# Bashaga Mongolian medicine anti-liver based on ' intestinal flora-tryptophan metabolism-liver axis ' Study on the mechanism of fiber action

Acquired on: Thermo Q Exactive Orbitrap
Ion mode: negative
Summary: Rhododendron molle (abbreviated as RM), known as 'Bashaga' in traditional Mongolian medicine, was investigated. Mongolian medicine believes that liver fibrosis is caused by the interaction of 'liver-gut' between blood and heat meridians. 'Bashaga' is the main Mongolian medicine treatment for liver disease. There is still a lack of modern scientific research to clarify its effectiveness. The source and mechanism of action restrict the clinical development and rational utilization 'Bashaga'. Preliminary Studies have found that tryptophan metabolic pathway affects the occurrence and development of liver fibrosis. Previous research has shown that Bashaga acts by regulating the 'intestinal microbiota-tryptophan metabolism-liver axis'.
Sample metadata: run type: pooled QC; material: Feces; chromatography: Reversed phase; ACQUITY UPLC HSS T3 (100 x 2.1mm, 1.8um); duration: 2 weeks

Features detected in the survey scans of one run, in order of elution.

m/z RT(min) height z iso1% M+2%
397.1688 9.19 9.3e5 - - -
445.3324 9.19 8.6e5 1 30 -
297.2435 9.19 7.0e5 - - -
458.0854 9.19 6.8e5 - - -
477.3434 9.23 3.1e6 1 29 -
146.9649 9.26 8.4e6 - - -
134.8935 9.26 8.2e6 - - -
271.2280 9.26 5.1e6 1 16 -
464.3146 9.26 3.4e6 1 26 -
136.8906 9.26 2.6e6 - - -
582.2335 9.26 1.7e6 1 32 64
618.2100 9.26 1.2e6 1 33 92
557.2939 9.26 1.1e6 - - -
433.3324 9.26 9.9e5 1 22 -
475.3429 9.33 8.6e5 1 27 -
521.3330 9.37 2.6e6 1 28 -
595.3847 9.37 1.4e6 1 34 -
547.3488 9.37 1.3e6 1 30 -
469.2572 9.40 9.1e5 1 24 -
435.3479 9.44 1.6e6 1 31 5
389.3062 9.51 1.2e6 1 28 4
403.2854 9.55 1.0e6 1 26 -
405.3009 9.58 9.8e6 1 26 4
297.2434 9.58 3.6e6 1 20 -
505.2264 9.58 7.1e5 1 34 -
134.8935 9.62 7.7e6 - - -
453.1951 9.62 7.3e6 1 31 -
401.1426 9.62 2.4e6 1 28 -
478.1346 9.62 1.4e6 1 26 63
128.0090 9.62 1.2e6 - - -
514.1112 9.62 9.7e5 1 22 93
116.9197 9.62 7.3e5 - - -
547.3488 9.66 3.0e6 1 31 6
377.3061 9.66 1.4e6 - - -
271.2279 9.76 1.2e7 1 18 2
377.1425 9.76 4.0e6 1 20 -
545.3920 9.76 1.8e6 1 30 5
396.1163 9.76 1.0e6 1 22 32
406.1452 9.76 8.9e5 1 25 -
339.2151 9.76 7.7e5 1 15 -
439.2853 9.80 2.2e6 1 29 -
465.3122 9.80 8.7e5 - - -
285.2435 9.83 1.3e6 1 21 -
623.4160 9.87 8.6e5 1 40 -
473.3272 9.87 7.6e5 - - -
327.1269 9.94 1.8e6 1 11 -
356.1297 9.94 8.5e5 1 20 -
441.3010 9.98 3.6e6 1 29 -
434.2733 10.05 8.2e5 - - -
297.2434 10.09 1.4e6 1 20 -
116.9197 10.09 1.2e6 - - -
427.1580 10.12 2.2e6 1 33 -
417.3011 10.16 9.3e5 1 29 -
391.3218 10.19 7.9e6 1 28 -
437.3272 10.19 7.0e5 1 26 -
353.1425 10.23 1.5e6 1 17 -
382.1453 10.23 6.4e5 1 24 -
112.9844 10.26 6.9e5 - - -
339.2328 10.30 4.7e7 1 24 3
216.8532 10.30 8.4e5 - - -
426.3015 10.34 1.0e6 1 25 -
432.1608 10.34 7.5e5 - - -
403.1581 10.37 8.7e6 1 27 3
488.1358 10.37 9.8e5 1 33 -
422.1322 10.37 8.9e5 - - -
511.3096 10.37 7.3e5 1 32 -
341.1425 10.41 1.0e7 1 19 -
136.8905 10.41 2.4e6 - - -
392.3170 10.41 1.1e6 1 29 -
112.9843 10.41 7.6e5 - - -
100.9323 10.48 4.6e6 - - -
379.1581 10.51 4.1e7 1 27 3
117.9274 10.51 4.4e6 1 5 -
549.3643 10.51 3.3e6 1 32 -
429.1735 10.51 2.1e6 1 28 -
165.0183 10.51 1.4e6 1 6 -
425.3637 10.51 1.3e6 1 22 -
135.8936 10.51 1.1e6 - - -
429.1948 10.51 9.8e5 1 29 -
248.9602 10.51 8.7e5 - - -
469.2571 10.51 8.7e5 - - -
395.1530 10.51 6.4e5 1 24 -
116.9272 10.55 3.7e7 1 0 3
455.2107 10.55 5.5e6 1 29 -
377.1637 10.55 2.0e6 1 24 -
114.9328 10.55 1.7e6 - - -
398.1320 10.55 1.5e6 - - -
454.2028 10.55 1.1e6 - - -
642.3955 10.55 9.2e5 1 53 -
117.9178 10.55 9.1e5 - - -
438.2077 10.55 7.8e5 - - -
451.3793 10.55 7.6e5 1 39 -
431.3165 10.59 1.6e6 - - -
464.1356 10.59 1.0e6 - - -
475.3428 10.59 7.8e5 1 36 -
134.8935 10.62 1.4e7 - - -
136.8905 10.62 3.1e6 - - -
299.2591 10.66 1.1e6 - - -
128.0091 10.76 1.8e6 - - -
549.3641 10.76 7.8e5 - - -
591.4628 10.80 6.7e5 1 43 -
567.4628 10.87 9.2e5 - - -
116.9197 10.94 2.6e6 - - -
201.9054 10.94 9.7e5 - - -
136.8905 11.04 7.5e6 - - -
128.0089 11.04 3.6e6 1 3 -
405.1737 11.04 1.8e6 1 33 5
379.1581 11.04 1.4e6 1 25 -
212.9871 11.04 1.2e6 - - -
129.9746 11.04 8.8e5 - - -
112.9843 11.04 8.7e5 - - -
627.2079 11.04 6.6e5 - - -
545.2575 11.08 2.2e6 1 41 -
299.2590 11.08 9.3e5 1 17 -
117.9178 11.08 8.4e5 - - -
445.3322 11.11 2.8e6 - - -
116.9199 11.15 3.0e6 - - -
312.8361 11.15 9.5e5 1 23 -
136.8905 11.18 5.6e6 - - -
440.1356 11.18 1.4e6 1 25 -
431.1892 11.18 9.8e5 1 36 -
355.1580 11.22 1.4e7 1 23 -
100.9323 11.22 7.2e6 - - -
113.9250 11.22 2.2e6 - - -
353.1636 11.22 8.0e5 - - -
161.9126 11.26 1.9e6 - - -
146.9648 11.33 1.8e7 - - -
419.3530 11.33 3.5e6 1 26 -
135.8936 11.33 3.4e6 1 6 34
134.8935 11.36 2.8e7 - - -
466.1511 11.36 2.8e6 1 29 -
511.3095 11.36 1.3e6 1 30 -
132.8990 11.36 1.3e6 - - -
115.9194 11.40 5.4e7 1 0 3
381.1737 11.40 2.4e7 1 27 3
116.9196 11.40 6.7e6 - - -
311.1686 11.40 3.0e6 1 18 4
135.9698 11.40 2.4e6 1 2 -
132.9223 11.40 2.3e6 - - -
145.9225 11.40 1.3e6 1 11 -
165.0183 11.40 1.2e6 - - -
379.1793 11.40 1.2e6 - - -
100.9322 11.43 7.9e6 - - -
113.9250 11.43 2.2e6 - - -
101.9324 11.43 1.1e6 1 6 -
149.9934 11.47 1.7e6 - - -
425.3637 11.47 6.6e5 1 24 -
161.9126 11.51 3.8e6 - - -
234.8194 11.58 8.3e5 - - -
497.2578 11.65 9.0e5 1 34 -
459.3479 11.65 8.6e5 - - -
532.9252 11.83 6.4e5 1 9 33
481.2992 11.93 1.4e6 1 29 -
105.9591 12.00 1.3e6 - - -
100.9322 12.11 3.2e6 - - -
297.2433 12.11 3.0e6 1 18 -
486.8763 12.11 1.6e6 - - -
141.9226 12.11 9.1e5 - - -
128.0089 12.15 1.1e6 - - -
401.8985 12.18 2.1e6 - - -
316.9209 12.18 1.1e6 - - -
656.8312 12.18 6.5e5 - - -
243.8990 12.29 2.3e7 1 0 36
135.9698 12.29 5.7e6 1 2 6
117.9178 12.29 1.2e6 - - -
149.9934 12.33 6.4e6 1 6 -
105.9591 12.33 2.3e6 1 1 5
128.0089 12.33 2.1e6 - - -
141.9226 12.40 2.0e6 - - -
113.9250 12.40 1.6e6 - - -
134.8935 12.43 8.9e6 - - -
161.9126 12.43 5.7e6 - - -
136.8905 12.43 2.8e6 - - -
571.8536 12.43 1.3e6 - - -
293.1792 12.43 1.3e6 1 17 -
247.8921 12.43 1.2e6 1 22 -
383.1894 12.43 1.0e6 - - -
162.9127 12.43 7.0e5 1 11 -
231.9431 12.54 2.0e6 - - -
234.8194 12.72 9.7e5 - - -
314.8786 12.72 7.4e5 1 14 -
200.8581 12.82 6.2e6 - - -
100.9323 12.86 6.2e6 - - -
229.9006 12.86 2.5e6 - - -
113.9250 12.86 1.7e6 - - -
201.8583 12.86 1.4e6 1 5 -
185.9103 12.86 1.2e6 - - -
117.9178 12.86 1.2e6 - - -
101.9324 12.86 8.5e5 - - -
144.9223 12.90 1.2e7 1 1 3
312.8361 12.90 3.4e6 1 24 6
145.9225 12.90 1.4e6 - - -
222.8403 12.90 8.8e5 - - -
525.2890 12.93 1.4e6 1 30 -
